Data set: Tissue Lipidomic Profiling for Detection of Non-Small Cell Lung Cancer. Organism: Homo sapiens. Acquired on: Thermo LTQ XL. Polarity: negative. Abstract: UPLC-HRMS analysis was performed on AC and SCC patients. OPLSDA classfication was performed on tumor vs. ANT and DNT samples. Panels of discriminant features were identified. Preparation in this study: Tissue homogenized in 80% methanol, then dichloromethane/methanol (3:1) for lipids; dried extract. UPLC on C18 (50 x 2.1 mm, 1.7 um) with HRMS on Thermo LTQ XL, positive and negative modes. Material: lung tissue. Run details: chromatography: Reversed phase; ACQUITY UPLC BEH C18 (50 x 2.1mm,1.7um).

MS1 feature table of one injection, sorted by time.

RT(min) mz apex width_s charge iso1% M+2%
4.11 905.5196 1.1e6 11 1 54 -
4.15 843.5190 7.5e5 13 1 53 -
4.15 652.4568 5.6e5 13 1 43 11
4.18 112.9842 9.7e6 25 - - -
4.28 848.5456 8.7e5 20 1 50 15
4.32 881.5196 2.1e6 18 1 52 17
4.38 819.5192 5.7e6 21 1 48 -
4.38 316.7392 7.6e5 39 - - -
4.50 857.5193 2.0e6 21 1 53 16
4.51 719.5355 7.2e6 12 1 43 11
4.51 845.5346 5.7e5 20 1 56 -
4.55 112.9842 7.5e6 6 - - -
4.57 722.4987 4.0e6 10 1 42 10
4.57 767.4875 9.7e5 13 1 47 -
4.63 719.4883 8.2e5 19 1 47 11
4.65 795.5189 1.1e7 12 1 51 -
4.67 745.5512 9.6e6 12 1 46 12
4.67 821.5336 2.5e6 16 1 49 16
4.71 798.5298 3.5e6 13 1 47 -
4.73 748.5140 2.7e6 16 1 43 11
4.75 874.5611 1.6e6 14 1 52 16
4.83 316.7391 7.4e5 13 - - -
4.87 1151.7070 1.1e6 9 1 68 27
4.96 126.9037 7.8e6 5 - - -
4.98 951.5819 8.1e5 6 1 60 -
5.00 279.0892 1.3e7 8 1 11 -
5.00 278.0928 3.3e6 8 - - -
5.00 953.5990 2.0e6 7 1 49 27
5.00 249.0785 1.3e6 8 - - -
5.00 265.0735 1.1e6 13 - - -
5.00 961.5860 1.1e6 13 - - -
5.00 949.4002 9.9e5 6 - - -
5.00 573.4182 8.6e5 7 - - -
5.00 947.4015 8.5e5 6 1 77 -
5.00 946.3986 6.2e5 7 - - -
5.02 217.0479 1.8e7 17 1 8 32
5.02 244.0671 3.5e6 13 - - -
5.02 771.4448 1.8e6 15 - - -
5.02 975.5817 1.2e6 6 1 44 -
5.02 772.1040 6.1e5 5 - - -
5.04 112.9841 1.1e7 6 - - -
5.04 1114.6386 3.1e6 13 - - -
5.04 871.5507 2.8e6 11 1 65 -
5.04 192.8811 1.2e6 13 - - -
5.04 731.4875 1.2e6 13 - - -
5.04 588.4689 9.4e5 15 1 40 -
5.04 843.5198 9.2e5 15 - - -
5.04 846.5356 8.1e5 16 - - -
5.04 158.0349 6.4e5 17 - - -
5.04 193.1319 6.1e5 13 - - -
5.06 771.5197 5.0e8 13 1 46 13
5.06 745.5033 9.1e7 11 1 45 12
5.06 793.5031 6.1e7 11 1 52 -
5.06 769.5030 4.2e7 13 1 50 -
5.06 371.1365 9.8e6 13 1 16 -
5.06 850.5606 7.9e6 11 1 54 15
5.06 370.1403 3.7e6 10 - - -
5.06 757.5041 3.4e6 11 1 60 -
5.06 341.1256 3.0e6 10 - - -
5.06 847.5510 2.5e6 19 1 53 -
5.06 933.5501 1.2e6 9 1 65 -
5.06 869.5338 1.1e6 9 1 49 -
5.06 1088.6212 7.6e5 13 - - -
5.06 248.9601 6.8e5 6 - - -
5.08 881.5192 2.2e7 10 1 57 -
5.08 907.5342 9.8e6 10 1 63 -
5.08 295.0645 7.5e6 8 - - -
5.08 806.4977 4.2e6 9 - - -
5.08 531.3496 2.4e6 10 1 34 -
5.08 563.2278 2.0e6 11 1 30 54
5.08 163.0601 2.0e6 8 - - -
5.08 383.3532 2.0e6 8 1 22 -
5.08 557.4576 1.5e6 8 1 45 -
5.08 772.4486 1.2e6 14 - - -
5.08 340.1300 1.1e6 8 - - -
5.08 1111.6206 1.0e6 13 - - -
5.08 574.4169 9.4e5 6 - - -
5.08 207.0674 8.4e5 8 - - -
5.08 146.0448 8.3e5 6 - - -
5.08 855.5021 7.8e5 11 - - -
5.08 266.0882 7.3e5 7 - - -
5.08 905.5168 6.8e5 9 - - -
5.08 144.0191 6.1e5 24 - - -
5.08 116.9987 6.0e5 7 - - -
5.08 867.5391 5.6e5 6 - - -
5.10 795.5183 5.9e7 14 1 44 -
5.10 819.5187 4.5e7 10 1 56 -
5.10 181.0708 4.5e7 8 1 7 1
5.10 377.0856 2.9e7 9 1 12 29
5.10 341.1090 2.4e7 7 1 14 -
5.10 387.1145 2.4e7 7 1 16 3
5.10 743.4873 1.6e7 11 1 57 -
5.10 404.1045 1.4e7 8 1 15 -
5.10 112.9842 1.2e7 5 - - -
5.10 231.9313 1.1e7 7 - - -
5.10 786.5085 1.0e7 6 1 47 15
5.10 128.0089 9.5e6 7 - - -
5.10 187.9410 4.9e6 10 - - -
5.10 575.4126 3.6e6 8 1 56 -
5.10 455.1020 3.3e6 8 1 17 -
5.10 710.4771 3.1e6 6 1 64 -
5.10 831.5024 2.4e6 13 - - -
5.10 690.5080 2.1e6 8 1 35 -
5.10 767.4878 1.9e6 11 1 40 -
5.10 557.2292 1.8e6 9 - - -
5.10 561.2278 1.7e6 11 - - -
5.10 235.0626 1.6e6 8 - - -
5.10 1115.6428 1.5e6 13 - - -
5.10 781.4883 1.4e6 9 - - -
5.10 562.2285 1.4e6 8 - - -
5.10 1135.6193 1.3e6 11 1 88 -
5.10 339.2000 1.3e6 14 - - -
5.10 232.9313 1.3e6 13 - - -
5.10 717.4725 1.2e6 11 - - -
5.10 611.3901 1.1e6 8 - - -
5.10 742.5474 1.1e6 7 - - -
5.10 638.4087 9.7e5 9 - - -
5.10 756.4824 9.4e5 9 - - -
5.10 718.4761 9.0e5 10 - - -
5.10 470.1259 8.6e5 8 - - -
5.10 760.4915 8.0e5 9 - - -
5.10 762.5094 7.7e5 5 - - -
5.10 311.1688 7.2e5 13 - - -
5.10 844.5220 6.3e5 9 - - -
5.10 168.8353 5.8e5 11 - - -
5.12 857.5198 4.8e8 9 1 51 16
5.12 821.5343 1.4e8 13 1 49 15
5.12 797.5340 7.1e7 13 1 48 13
5.12 807.5031 2.6e7 9 1 40 13
5.12 736.4930 9.5e6 6 1 44 12
5.12 778.5153 6.5e6 14 1 39 22
5.12 1113.6349 6.3e6 14 - - -
5.12 832.5127 5.6e6 9 - - -
5.12 227.0767 2.5e6 8 - - -
5.12 560.2285 2.3e6 9 - - -
5.12 129.0180 1.9e6 14 - - -
5.12 1087.6189 1.4e6 14 - - -
5.12 265.1478 1.3e6 17 - - -
5.12 214.3814 1.3e6 8 - - -
5.12 485.2729 1.2e6 8 - - -
5.12 559.2274 1.1e6 9 - - -
5.12 325.1844 1.1e6 15 - - -
5.12 426.1261 9.3e5 6 - - -
5.12 706.4673 8.6e5 10 - - -
5.12 804.5327 6.3e5 9 - - -
5.14 299.9190 3.9e6 5 - - -
5.14 733.5499 2.7e6 7 1 38 -
5.14 845.5332 1.7e6 14 - - -
5.14 139.0058 1.3e6 19 - - -
5.14 732.4842 1.3e6 13 - - -
5.14 1163.6502 1.2e6 10 1 78 -
5.14 132.8666 1.1e6 7 - - -
5.14 170.8323 1.0e6 8 - - -
5.14 1139.6471 8.8e5 13 - - -
5.14 817.5037 8.5e5 14 - - -
5.14 309.1742 8.3e5 14 - - -
5.14 146.0348 5.7e5 59 - - -
5.15 759.5186 6.7e6 15 1 48 14
5.15 733.5046 2.9e6 15 1 42 -
5.15 307.0670 5.5e5 14 - - -
5.17 883.5352 2.1e8 10 1 52 16
5.17 693.4717 3.9e7 10 1 42 10
5.17 293.1792 1.0e6 13 - - -
5.17 469.0212 1.0e6 15 - - -
5.17 955.5379 8.8e5 8 - - -
5.19 173.0082 1.5e7 22 1 6 -
5.19 126.9037 1.2e7 14 - - -
5.19 1035.5864 1.7e6 6 1 45 -
5.19 116.9272 6.2e5 15 - - -
5.19 954.5999 5.8e5 11 - - -
5.21 191.0190 3.5e7 21 1 8 2
5.21 909.5499 6.3e6 16 1 45 19
5.21 325.0778 2.6e6 10 - - -
5.21 875.5493 2.4e6 10 1 40 17
5.21 129.0180 2.1e6 21 - - -
5.21 154.9974 1.2e6 19 - - -
5.21 115.9193 9.1e5 5 - - -
5.21 981.5534 6.5e5 8 1 74 -
5.21 975.5809 5.9e5 8 - - -
5.23 782.4979 6.0e6 13 1 47 14
5.23 873.5631 1.4e6 13 1 52 -
5.23 949.4016 7.2e5 8 - - -
5.23 134.8934 6.6e5 11 - - -
5.25 111.0073 2.3e6 21 - - -
5.25 132.0191 8.8e5 49 - - -
5.25 308.9842 7.6e5 32 - - -
5.27 141.0195 8.3e5 32 - - -
5.27 168.0193 5.8e5 44 - - -
5.27 265.0564 5.6e5 25 - - -
5.29 833.5192 3.3e7 18 1 47 14
5.31 719.4877 4.3e7 9 1 45 11
5.31 826.5609 9.5e6 15 1 54 14
5.31 901.5669 3.9e6 8 1 53 15
5.35 951.5821 3.0e6 8 1 57 -
5.36 1111.6209 9.3e5 9 1 48 -
5.36 1061.6038 7.4e5 15 - - -
5.40 977.5980 8.7e5 13 1 58 -
5.42 381.0846 1.1e6 29 - - -
5.44 763.5115 7.6e5 26 - - -
5.48 861.5412 2.0e6 21 1 24 -
